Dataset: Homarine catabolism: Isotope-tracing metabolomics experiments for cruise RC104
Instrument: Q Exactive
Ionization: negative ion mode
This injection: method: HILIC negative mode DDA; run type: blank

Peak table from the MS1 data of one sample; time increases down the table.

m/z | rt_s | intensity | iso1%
131.045 | 1457 | 6.5e4 | -
274.926 | 1457 | 6.4e4 | -
117.029 | 1458 | 1.1e5 | -
219.088 | 1458 | 1.0e5 | -
163.050 | 1458 | 9.8e4 | -
186.078 | 1458 | 9.7e4 | -
206.056 | 1458 | 8.1e4 | -
199.062 | 1458 | 8.1e4 | -
173.082 | 1458 | 6.8e4 | -
61.004 | 1458 | 5.8e4 | -
133.059 | 1459 | 9.6e4 | -
203.986 | 1459 | 9.0e4 | -
204.088 | 1459 | 7.0e4 | -
135.066 | 1460 | 1.1e5 | -
104.034 | 1460 | 9.0e4 | -
159.040 | 1460 | 8.2e4 | -
508.847 | 1460 | 7.8e4 | -
109.022 | 1460 | 7.3e4 | -
258.909 | 1460 | 6.7e4 | -
148.014 | 1461 | 9.6e4 | -
80.013 | 1461 | 9.3e4 | -
142.040 | 1461 | 8.4e4 | -
147.055 | 1461 | 8.2e4 | -
124.003 | 1461 | 6.4e4 | -
141.066 | 1462 | 1.1e5 | -
141.000 | 1462 | 1.1e5 | -
183.040 | 1462 | 8.4e4 | -
185.046 | 1462 | 6.8e4 | -
161.082 | 1462 | 5.7e4 | -
151.014 | 1463 | 1.0e5 | -
75.019 | 1463 | 7.9e4 | -
434.843 | 1463 | 7.7e4 | -
145.024 | 1463 | 7.3e4 | -
174.041 | 1463 | 6.1e4 | -
114.030 | 1463 | 1.1e5 | -
206.068 | 1463 | 1.0e5 | -
106.016 | 1463 | 1.0e5 | -
132.029 | 1463 | 9.5e4 | -
174.030 | 1463 | 8.8e4 | -
93.020 | 1463 | 8.0e4 | -
352.894 | 1463 | 7.9e4 | -
169.967 | 1464 | 9.9e4 | -
357.907 | 1464 | 6.1e4 | -
89.023 | 1465 | 1.1e5 | -
129.975 | 1465 | 9.4e4 | -
258.909 | 1465 | 8.5e4 | -
454.852 | 1465 | 8.0e4 | -
376.906 | 1467 | 9.0e4 | -
186.078 | 1467 | 6.2e4 | -
125.071 | 1467 | 1.0e5 | -
89.034 | 1467 | 8.8e4 | -
266.929 | 1467 | 8.6e4 | -
157.025 | 1468 | 1.0e5 | -
184.072 | 1468 | 9.1e4 | -
233.068 | 1468 | 7.0e4 | -
184.036 | 1468 | 6.8e4 | -
622.316 | 1469 | 8.3e4 | -
383.889 | 1469 | 7.6e4 | -
683.814 | 1470 | 9.4e4 | -
185.971 | 1470 | 9.0e4 | -
162.423 | 1470 | 8.4e4 | -
769.771 | 1470 | 6.8e4 | -
163.498 | 1471 | 8.9e4 | -
77.013 | 1471 | 7.8e4 | -
112.027 | 1471 | 7.4e4 | -
107.011 | 1471 | 6.6e4 | -
574.819 | 1472 | 1.0e5 | -
92.049 | 1472 | 8.3e4 | -
866.716 | 1472 | 8.7e4 | -
192.077 | 1472 | 7.9e4 | -
142.040 | 1472 | 7.6e4 | -
235.083 | 1472 | 6.8e4 | -
138.038 | 1473 | 1.0e5 | -
112.022 | 1473 | 1.0e5 | -
855.723 | 1473 | 1.0e5 | -
125.979 | 1473 | 9.0e4 | -
228.040 | 1473 | 6.0e4 | -
119.035 | 1474 | 1.1e5 | -
214.073 | 1474 | 9.3e4 | -
143.990 | 1474 | 9.1e4 | -
489.853 | 1474 | 8.5e4 | -
163.025 | 1475 | 8.3e4 | -
120.971 | 1476 | 7.7e4 | -
178.025 | 1476 | 7.2e4 | -
114.030 | 1476 | 8.3e4 | -
348.893 | 1477 | 1.1e5 | -
411.884 | 1477 | 9.9e4 | -
89.023 | 1478 | 9.0e4 | -
682.124 | 1478 | 7.0e4 | -
311.930 | 1479 | 1.1e5 | -
219.088 | 1479 | 8.6e4 | -
789.778 | 1479 | 8.3e4 | -
138.038 | 1480 | 1.0e5 | -
223.083 | 1480 | 1.0e5 | -
157.025 | 1480 | 9.5e4 | -
219.052 | 1480 | 9.4e4 | -
141.000 | 1480 | 9.0e4 | -
244.084 | 1480 | 8.2e4 | -
210.051 | 1480 | 6.7e4 | -
159.040 | 1481 | 9.5e4 | -
245.934 | 1481 | 8.6e4 | -
383.889 | 1481 | 8.4e4 | -
206.068 | 1482 | 8.9e4 | -
162.997 | 1482 | 7.2e4 | -
83.032 | 1482 | 7.2e4 | -
203.986 | 1483 | 9.9e4 | -
489.853 | 1483 | 8.6e4 | -
112.027 | 1484 | 8.5e4 | -
403.878 | 1485 | 6.2e4 | -
855.724 | 1487 | 1.0e5 | -
140.964 | 1487 | 8.0e4 | -
416.899 | 1487 | 8.8e4 | -
220.084 | 1489 | 8.4e4 | -
822.752 | 1489 | 6.4e4 | -
726.748 | 1490 | 1.1e5 | -
789.778 | 1490 | 6.8e4 | -
124.998 | 1492 | 6.7e4 | -
142.013 | 1492 | 6.6e4 | -
322.393 | 1493 | 9.3e4 | -
163.498 | 1493 | 7.2e4 | -
